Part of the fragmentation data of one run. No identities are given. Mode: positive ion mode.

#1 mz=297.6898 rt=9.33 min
#1 110.9741:0.339
#2 126.9513:0.492
#3 144.9618:1.000
#4 158.9274:0.562
#5 162.9705:0.548
#6 163.9750:0.289
#7 176.9355:0.571
#8 198.9721:0.272
#9 216.9823:0.505
#10 234.9941:0.422

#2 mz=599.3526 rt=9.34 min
#1 110.9731:0.306
#2 162.9722:0.580
#3 216.9817:0.762
#4 234.9913:0.547
#5 252.9962:0.347
#6 385.1711:1.000
#7 386.1794:0.301
#8 403.1799:0.875
#9 404.2045:0.247
#10 599.3585:0.521

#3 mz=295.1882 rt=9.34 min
#1 126.9526:0.978
#2 130.9293:0.329
#3 139.8877:0.396
#4 140.9165:0.520
#5 144.9618:1.000
#6 158.9272:0.747
#7 186.9295:0.382
#8 214.9171:0.462
#9 216.9850:0.458
#10 250.9409:0.307

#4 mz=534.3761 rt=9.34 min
#1 143.0157:0.540
#2 144.9615:1.000
#3 216.9859:0.506
#4 234.9964:0.566
#5 253.0120:0.553
#6 367.8178:0.474
#7 369.2073:0.493
#8 378.1501:0.401
#9 385.1709:0.776
#10 417.1420:0.421

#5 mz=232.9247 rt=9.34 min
#1 112.9253:0.505
#2 127.8826:0.495
#3 132.9283:0.656
#4 140.9195:1.000
#5 143.0314:0.505
#6 143.9995:0.516
#7 145.0332:0.613
#8 158.9245:0.677
#9 182.9825:0.570
#10 195.0569:0.516

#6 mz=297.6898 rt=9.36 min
#1 126.9546:0.449
#2 144.9664:0.857
#3 158.9254:0.959
#4 162.9753:0.536
#5 170.9269:0.418
#6 198.1243:0.500
#7 216.9834:1.000
#8 218.9829:0.403
#9 234.9899:0.755
#10 253.0033:0.510

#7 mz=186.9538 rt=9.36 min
#1 97.9672:0.511
#2 100.9295:0.479
#3 100.9505:0.458
#4 101.9630:0.436
#5 114.9583:0.426
#6 116.9699:0.415
#7 121.0354:0.458
#8 130.0119:0.479
#9 163.0772:0.606
#10 169.0688:1.000

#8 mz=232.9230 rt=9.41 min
#1 82.0579:0.450
#2 125.9566:0.561
#3 158.9346:0.593
#4 168.9308:1.000
#5 170.9581:0.483
#6 176.9114:0.549
#7 186.9375:0.549
#8 200.9386:0.494
#9 216.9142:0.461
#10 224.8804:0.461

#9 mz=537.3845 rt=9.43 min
#1 109.0875:0.951
#2 341.9248:0.839
#3 345.8150:0.823
#4 365.7520:0.919
#5 396.8222:1.000
#6 418.2569:0.919
#7 430.1366:0.839
#8 468.1208:0.968
#9 468.2544:0.823
#10 474.7849:0.839

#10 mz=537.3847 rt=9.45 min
#1 87.9327:0.216
#2 97.0591:0.165
#3 135.9888:0.159
#4 166.1647:0.156
#5 256.8114:0.152
#6 379.7548:0.171
#7 417.4353:0.162
#8 452.4586:0.198
#9 521.8469:0.159
#10 537.3885:1.000

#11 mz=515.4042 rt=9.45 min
#1 102.0891:0.485
#2 115.0158:1.000
#3 143.0155:0.808
#4 157.8907:0.455
#5 346.8560:0.465
#6 380.7328:0.495
#7 380.8960:0.556
#8 421.3116:0.727
#9 437.2455:0.475
#10 452.3019:0.495

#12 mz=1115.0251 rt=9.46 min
#1 142.9721:0.160
#2 188.1477:0.194
#3 194.0347:0.734
#4 195.0278:0.194
#5 196.0319:1.000
#6 197.0349:0.251
#7 213.9956:0.152
#8 725.2204:0.160
#9 738.7690:0.156
#10 804.6512:0.232

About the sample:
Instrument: maXis
Run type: standard
Dose: 10 µM
Extract: methanol
Project: NIH Pharmacologically Active Library
Accession: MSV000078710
